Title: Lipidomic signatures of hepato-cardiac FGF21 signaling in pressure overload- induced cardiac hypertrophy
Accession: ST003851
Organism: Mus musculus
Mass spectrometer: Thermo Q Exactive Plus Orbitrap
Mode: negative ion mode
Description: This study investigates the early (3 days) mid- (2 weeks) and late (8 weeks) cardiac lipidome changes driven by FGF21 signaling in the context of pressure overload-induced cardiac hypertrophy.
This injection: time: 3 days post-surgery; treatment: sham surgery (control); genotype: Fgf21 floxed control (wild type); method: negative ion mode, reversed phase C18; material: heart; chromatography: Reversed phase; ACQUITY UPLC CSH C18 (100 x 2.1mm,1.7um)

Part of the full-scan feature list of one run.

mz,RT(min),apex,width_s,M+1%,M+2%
168.835,18.99,2.8e5,3,-,-
172.829,18.99,2.3e5,3,-,-
197.851,18.99,1.4e5,2,-,-
226.995,19.00,1.2e5,9,-,-
221.024,19.00,9.6e4,6,-,-
212.997,19.00,7.6e4,5,-,-
349.014,19.00,7.4e4,10,-,-
259.119,19.00,7.0e4,11,-,-
206.972,19.01,2.0e5,7,-,-
259.001,19.01,1.2e5,8,-,-
341.005,19.01,1.0e5,6,-,-
186.998,19.01,8.6e4,8,-,-
294.951,19.01,8.0e4,7,-,-
337.030,19.01,7.3e4,6,-,-
162.998,19.01,7.3e4,8,-,-
344.136,19.01,6.9e4,5,-,-
241.010,19.02,1.2e5,8,-,-
218.988,19.02,1.1e5,65,-,-
273.017,19.02,9.1e4,6,-,-
291.008,19.02,9.0e4,23,-,-
351.009,19.02,7.9e4,11,-,-
152.996,19.02,7.7e4,7,-,-
333.019,19.02,7.0e4,12,-,-
387.027,19.02,6.8e4,9,-,-
301.012,19.02,6.8e4,7,-,-
197.002,19.02,6.5e4,8,-,-
316.948,19.03,2.4e5,4,-,-
209.004,19.03,1.2e5,7,-,-
323.014,19.03,9.9e4,12,-,-
194.988,19.03,7.8e4,144,-,-
257.006,19.03,7.2e4,10,-,-
328.905,19.03,7.2e4,7,-,-
415.022,19.03,7.0e4,12,-,-
384.936,19.04,1.9e5,4,-,-
588.899,19.04,1.8e5,4,-,-
520.911,19.04,1.6e5,4,-,-
452.924,19.04,1.6e5,4,-,-
180.972,19.04,1.5e5,5,-,-
396.892,19.04,1.3e5,7,-,-
656.886,19.04,1.1e5,3,-,-
